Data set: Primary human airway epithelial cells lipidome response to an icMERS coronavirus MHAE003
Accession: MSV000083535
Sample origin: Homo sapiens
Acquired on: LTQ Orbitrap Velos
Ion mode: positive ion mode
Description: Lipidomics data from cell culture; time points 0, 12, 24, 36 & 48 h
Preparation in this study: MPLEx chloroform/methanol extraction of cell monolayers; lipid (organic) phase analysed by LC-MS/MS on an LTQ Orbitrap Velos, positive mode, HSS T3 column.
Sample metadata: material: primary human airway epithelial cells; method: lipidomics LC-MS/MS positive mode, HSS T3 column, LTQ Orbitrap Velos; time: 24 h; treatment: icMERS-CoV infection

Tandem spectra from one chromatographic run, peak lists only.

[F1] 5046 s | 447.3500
m/z: 141.1223 235.2529 288.1069 289.2365 362.1819 387.3346 389.4084 403.2814 429.5114 430.3498 431.2715
Abundance: 45 4 6 100 8 5 5 5 26 15 39

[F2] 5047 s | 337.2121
m/z: 123.1439 151.9954 165.2070 179.1074 211.1699 231.2661 232.2027 233.2507 236.2489 252.2063 263.2800 267.3275 277.3240 278.3051 295.3188 309.3669 318.8084
Abundance: 12 7 14 37 13 13 6 9 10 18 14 6 100 14 27 22 14

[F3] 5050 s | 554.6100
m/z: 296.3311 297.3345 298.3381 300.3257 301.3303 535.5999 536.6032 554.6143
Abundance: 18 26 4 2 3 12 5 100

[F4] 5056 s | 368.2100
m/z: 107.1311 132.9321 156.2050 161.1980 214.9453 240.3045 263.0848 269.9140 294.3531 310.2399 327.2072 330.3486 350.4302 351.4210
Abundance: 6 17 5 4 6 8 5 11 4 12 4 5 100 43

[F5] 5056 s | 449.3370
m/z: 95.0855 106.9202 109.1024 111.1159 114.0770 116.9797 123.1166 179.8666 210.2252 230.8371 239.9290 265.8355 365.7454 365.9252 441.8068
Abundance: 56 46 53 40 50 45 100 43 38 36 40 39 38 36 45

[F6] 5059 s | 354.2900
m/z: 103.0658 118.1114 175.1067 337.3066
Abundance: 100 45 76 42

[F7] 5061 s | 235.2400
m/z: 135.1490 139.0143 161.2048 175.1996 176.1357 177.1854 179.0013 179.8543 193.0208 217.2747 219.0747
Abundance: 10 5 4 33 13 21 16 7 76 100 5

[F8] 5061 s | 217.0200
m/z: 98.9756 111.0438 114.0916 125.0594 143.0707 155.0701 156.1020 157.0958 157.9344 158.0124 158.9474 161.0602 173.0808 175.1116 175.9848 189.0912 198.1849 217.0177
Abundance: 1 1 1 1 1 6 1 1 3 2 5 1 4 1 1 2 1 100

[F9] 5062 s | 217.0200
m/z: 113.0346 114.1248 117.1432 121.1532 125.1468 130.1581 142.1311 143.0725 145.1272 147.1835 155.0237 156.0839 158.1678 159.0278 172.1295 176.2193 181.2029
Abundance: 7 30 24 8 24 6 22 7 12 6 79 71 100 26 9 91 31

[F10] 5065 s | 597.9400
m/z: 399.3518 409.1036 468.5313 485.4864 495.5716 513.1108 523.4248 536.8535 537.4982 538.4142 539.7827 540.5676 554.1017 554.7427 562.7254 579.6465 580.6499 581.6425
Abundance: 8 8 8 8 8 49 8 9 30 57 14 18 11 12 16 100 61 95

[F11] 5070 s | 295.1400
m/z: 125.1597 176.9919 197.0301 203.1015 209.2671 211.1814 219.2100 220.8459 221.9317 224.7389 235.2913 236.2320 251.2603 252.3077 253.2304 259.2617
Abundance: 24 24 86 14 16 16 22 100 45 15 95 26 12 62 63 48

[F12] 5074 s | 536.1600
m/z: 149.0448 167.0554 221.0838 223.0634 281.0511 299.0617 302.9083 320.9191 341.0181 344.9762 358.8442 359.0287 415.0364 417.8569 434.8600 451.8613 476.8701 503.1062
Abundance: 38 16 8 8 55 100 5 8 7 13 6 16 51 27 5 7 58 8

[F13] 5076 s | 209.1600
m/z: 149.1158 149.9305 152.1941 153.0568 191.0948 192.1926
Abundance: 76 6 21 6 100 16

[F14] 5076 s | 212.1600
m/z: 155.1409 155.9952 195.2153
Abundance: 100 12 19

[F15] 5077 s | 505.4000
m/z: 283.2109 357.2919 389.4792 399.4737 417.4818 419.4694 420.3135 421.2543 429.6553 445.4990 446.5361 447.4879 461.8493 463.4196 487.5623 488.3660 489.3440 497.1158
Abundance: 8 6 9 7 6 8 12 17 7 33 10 24 10 17 100 14 7 33

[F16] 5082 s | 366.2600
m/z: 90.9466 154.1197 158.1065 168.8259 225.9242 228.2401 266.9881 348.2199 348.3192
Abundance: 21 100 23 23 21 24 30 32 28

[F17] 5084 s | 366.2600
m/z: 154.1569 251.3093 268.7617 281.3374 282.2008 291.3611 303.2882 305.3403 306.3242 307.2737 308.3294 321.3479 322.3283 324.3961 329.8323 348.3906 349.4106 350.3199
Abundance: 20 8 12 15 8 5 6 6 33 16 28 7 11 19 5 100 56 6

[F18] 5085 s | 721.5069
m/z: 184.0654 533.4084 552.5952 561.6115 579.3246 581.0940 595.6053 597.7887 605.4814 623.6451 636.2805 637.2996 661.7148 662.5046 663.7640 685.8939 703.7451 704.9097
Abundance: 49 16 8 12 9 17 35 25 11 9 20 20 24 20 28 12 100 43

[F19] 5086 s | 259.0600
m/z: 129.1260 156.8491 160.0992 162.2071 182.1800 185.1269 198.1826 199.2004 200.1372 201.2373 202.2134 213.1515 214.1478 217.2483 229.2087 241.2914 242.1876 244.2681
Abundance: 6 7 5 97 7 85 40 46 33 13 25 6 11 30 27 100 44 7

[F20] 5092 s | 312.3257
m/z: 117.1061 121.1192 123.1543 188.0969 196.2127 200.1617 206.1553 214.2184 219.1192 225.2767 227.1546 235.7723 237.2474 254.2977 270.2577 278.2695 295.3232
Abundance: 9 5 10 5 15 10 11 8 11 7 100 11 13 19 35 7 44

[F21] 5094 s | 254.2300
m/z: 139.1725 141.1453 152.1188 153.1250 155.1668 194.2041 195.2463 212.1702 236.2829 237.2984
Abundance: 19 5 15 6 6 16 7 16 100 39

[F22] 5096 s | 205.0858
m/z: 131.0901 147.0091 149.1348 163.1099 176.1611 187.2399
Abundance: 5 41 91 100 8 44

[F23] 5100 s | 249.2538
m/z: 132.1626
Abundance: 100

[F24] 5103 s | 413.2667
m/z: 301.2383 302.1884 328.1115 353.3070 354.4091 355.3014 370.7538 377.3482 394.4630 395.4120 396.3001
Abundance: 100 6 10 17 5 19 6 8 13 43 13

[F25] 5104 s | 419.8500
m/z: 275.1930 293.3567 334.3603 335.3607 359.1943 360.3179 361.4302 362.4260 375.2598 376.3735 377.4569 382.3236 385.4304 401.4882 402.4909 403.4271
Abundance: 100 28 4 6 14 12 15 11 5 9 6 4 7 47 47 20

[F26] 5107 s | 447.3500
m/z: 99.1148 141.1200 149.0998 287.8097 289.1785 307.2677 362.7962 387.3299 388.2473 389.2978 391.2773 411.4874 429.4606 430.3527 431.2545
Abundance: 18 56 6 6 100 40 6 8 6 14 8 6 38 13 38

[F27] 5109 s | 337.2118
m/z: 136.9840 187.1942 212.2159 222.1783 253.2851 255.0397 259.1995 260.1394 265.1406 277.3309 278.3466 279.3089 280.2968 281.2189 293.2977 295.3317 301.3536 309.3724
Abundance: 20 14 16 11 27 34 13 12 13 100 12 28 22 12 29 49 45 21

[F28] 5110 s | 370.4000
m/z: 161.1473 184.9797 202.2452 230.2389 271.3150 278.1788 283.3429 285.2649 286.2616 294.0961 312.2568 313.0734 324.0768 327.1253 329.3104 340.3873 342.3198 353.4246
Abundance: 13 7 7 9 7 8 11 30 14 7 13 12 8 6 28 12 17 100

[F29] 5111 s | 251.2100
m/z: 98.1353 133.1409 138.0735 154.1907 155.0352 175.1483 191.2272 194.2449 195.1447 209.2527 234.2920
Abundance: 4 5 10 100 6 6 20 29 7 10 23

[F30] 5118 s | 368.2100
m/z: 132.1436 308.2539 350.3778 351.3771
Abundance: 100 6 13 8

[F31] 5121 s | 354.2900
m/z: 103.0814 118.0940 175.1329 335.4072 337.3216
Abundance: 100 40 85 4 49

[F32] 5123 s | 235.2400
m/z: 138.1790 140.1238 156.8945 165.9655
Abundance: 100 6 5 4

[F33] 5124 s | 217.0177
m/z: 84.1016 115.0784 122.9254 129.1033 142.1768 143.1786 145.1850 146.1772 159.2009 163.8977 172.0548 173.1670 176.1502 176.9720 181.2059 182.2294 189.2180 190.1309
Abundance: 20 55 7 8 54 68 18 9 20 8 16 100 90 31 10 49 71 10

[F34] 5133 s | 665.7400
m/z: 352.6863 353.6756 436.5360 552.6311 553.6523 605.6257 607.4332 608.5943 609.6278 630.8224 646.9915 647.9454 649.0099
Abundance: 11 6 5 4 11 5 6 25 100 11 30 38 12

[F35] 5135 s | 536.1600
m/z: 149.0448 167.0553 221.0838 223.0632 281.0509 299.0616 320.9193 322.9143 341.0179 344.9757 358.8432 359.0285 415.0360 417.8568 434.8596 451.8625 476.8699 503.1074
Abundance: 36 14 9 9 52 100 12 6 6 12 5 13 49 26 6 8 66 8

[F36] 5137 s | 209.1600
m/z: 124.1225 149.0931 150.1187 152.1920 167.1034 191.1433 192.2124
Abundance: 4 65 5 22 33 100 8

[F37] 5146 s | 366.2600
m/z: 154.1778 213.0753 229.1580 249.2295 262.7975 266.2101 292.8303 303.3396 305.7068 307.3469 322.3003 325.1830 330.4061 331.3455 332.8626 338.3941 348.4162 358.7767
Abundance: 26 6 6 12 4 7 5 5 5 19 4 6 8 6 6 8 100 10

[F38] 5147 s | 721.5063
m/z: 184.1143 579.6733 580.8365 595.6796 597.8374 623.6959 636.3080 637.3287 661.2589 662.1350 663.4530 664.5702 676.8009 677.6031 685.7850 702.9957 703.7480 704.8167
Abundance: 93 20 51 45 53 20 45 35 50 58 50 24 28 26 27 54 100 42

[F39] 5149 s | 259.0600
m/z: 129.1204 138.1763 144.8718 151.1701 157.1028 162.1874 162.9772 185.1812 199.2419 200.2086 201.1405 202.2404 212.1495 217.1927 218.1474 227.1212 229.2033 241.2795
Abundance: 11 6 6 6 5 60 12 100 59 30 10 27 8 41 11 6 71 93

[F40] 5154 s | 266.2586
m/z: 95.0275 124.1290 138.0420 151.1112 156.0362 161.9551 181.1422 210.0921 220.2217 224.2043 225.1734 247.2505
Abundance: 18 7 13 88 8 12 100 45 7 41 19 11

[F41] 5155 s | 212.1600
m/z: 113.0611 137.0167 138.1090 140.9747 150.1979 152.1891 156.0494 180.0935 184.2282 194.1761 195.2411
Abundance: 20 15 7 25 15 57 5 43 4 100 28

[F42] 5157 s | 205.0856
m/z: 104.1123 110.1364 149.0516 163.0673 164.0967 177.8634 198.2389
Abundance: 6 5 85 100 21 6 5

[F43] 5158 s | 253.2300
m/z: 138.1732 153.1221 178.1822 180.2338 195.1783 196.2267 211.1514 235.2994
Abundance: 39 16 18 47 12 81 15 100

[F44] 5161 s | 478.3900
m/z: 193.2281 389.4109 390.3240 393.3440 394.1856 406.4812 415.3990 416.7437 418.6502 419.6504 421.4360 433.5035 436.4478 443.5132 447.6967 459.5578 460.5104 461.5003
Abundance: 8 10 8 26 18 11 13 9 24 21 11 9 8 7 11 12 100 52

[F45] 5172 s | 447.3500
m/z: 141.1536 235.2391 289.1687 289.9107 307.3268 362.2159 363.2615 387.3163 403.3499 429.3861 430.3387 431.2341
Abundance: 62 12 100 6 31 5 4 10 5 34 13 38

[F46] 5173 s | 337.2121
m/z: 252.1751 253.2968 278.2396 279.3270 281.0568 295.3157 301.3589 309.3469 319.3795 320.3600
Abundance: 9 9 5 18 11 15 9 6 100 13

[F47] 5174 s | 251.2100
m/z: 133.1349 133.9655 135.0453 139.1721 140.1575 151.0542 194.2188 195.0994 223.2551 235.0288
Abundance: 13 8 4 38 7 10 100 15 12 5

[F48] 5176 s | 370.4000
m/z: 190.1475 195.0837 227.1770 254.2529 282.3107 285.2031 286.1197 294.9684 296.3174 306.3831 310.3502 312.2373 313.1540 326.3925 327.3095 328.3460 329.2415 342.3470
Abundance: 18 23 15 43 26 75 21 33 22 19 95 63 51 21 12 34 100 14

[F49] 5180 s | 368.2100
m/z: 132.1381 308.2250 310.2885 340.4216 350.4291 351.3615
Abundance: 100 6 4 5 16 10

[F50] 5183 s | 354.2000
m/z: 103.1285 337.4082
Abundance: 100 39

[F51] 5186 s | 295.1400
m/z: 137.1591 139.0039 140.1732 141.9806 151.1575 173.1805 182.2162 192.2150 197.1085 199.0627 207.9423 211.1038 233.1581 237.1885 252.2646 259.3173 279.1830
Abundance: 18 56 98 19 23 11 92 12 66 12 27 25 16 100 47 60 16

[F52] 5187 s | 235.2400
m/z: 132.1602 132.8889 135.1141 136.1478 157.1272 166.1596 193.1767 193.9394 217.2498 218.1868 220.2805
Abundance: 59 7 5 34 5 6 100 11 94 45 4

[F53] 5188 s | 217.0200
m/z: 59.0267 95.1119 107.0908 116.1130 127.0869 129.1566 153.1705 155.1859 157.1779 175.1107 176.0722 198.2351 199.2069 200.1057
Abundance: 11 9 4 4 7 5 5 36 100 8 29 29 37 12

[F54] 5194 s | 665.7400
m/z: 338.3775 352.3934 353.3966 356.3881 646.7210 647.7256 665.7358
Abundance: 3 68 21 9 19 14 100

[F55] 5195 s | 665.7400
m/z: 553.5947 607.7333 608.6073 609.5787 630.7391 646.9519 647.8976 648.8681
Abundance: 9 7 22 100 11 30 40 15

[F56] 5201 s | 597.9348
m/z: 365.0536 413.3430 453.4141 479.7461 499.4403 510.5965 512.7485 513.3950 524.5428 537.3873 538.2353 539.5084 540.6081 554.5633 579.5651 580.5513 581.6472 589.6523
Abundance: 10 12 10 10 13 12 20 38 21 62 87 25 40 24 79 100 43 10

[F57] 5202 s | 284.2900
m/z: 125.1112 170.1899 199.2173 203.2122 210.2089 225.2868 226.2679 227.2236 242.1813 242.8198 248.3012 266.2872 267.2819
Abundance: 5 7 8 4 5 10 14 9 19 4 11 100 36

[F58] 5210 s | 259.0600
m/z: 90.1265 117.9127 129.1624 139.0458 143.9874 157.0442 185.9987 196.2518 201.1746 202.2249 221.7608 239.1129 240.7292 243.2072
Abundance: 35 10 33 19 31 82 30 12 10 100 9 18 80 9

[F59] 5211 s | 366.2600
m/z: 154.1857 221.2101 279.3266 281.1903 282.2358 286.2007 303.2266 304.1325 306.3380 307.2671 309.3064 320.7161 322.2014 324.2723 325.1861 330.7030 348.3930 349.3985
Abundance: 13 6 11 11 10 7 26 8 28 14 26 7 5 8 9 8 100 65

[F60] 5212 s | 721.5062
m/z: 184.1574 575.9575 580.8539 595.6611 597.8058 623.8042 636.4069 637.3721 661.3385 662.1613 675.9463 677.6523 685.3143 692.1957 702.3917 703.1595 703.9158 704.8079
Abundance: 70 29 23 75 38 30 60 39 59 42 22 39 33 21 21 57 100 72
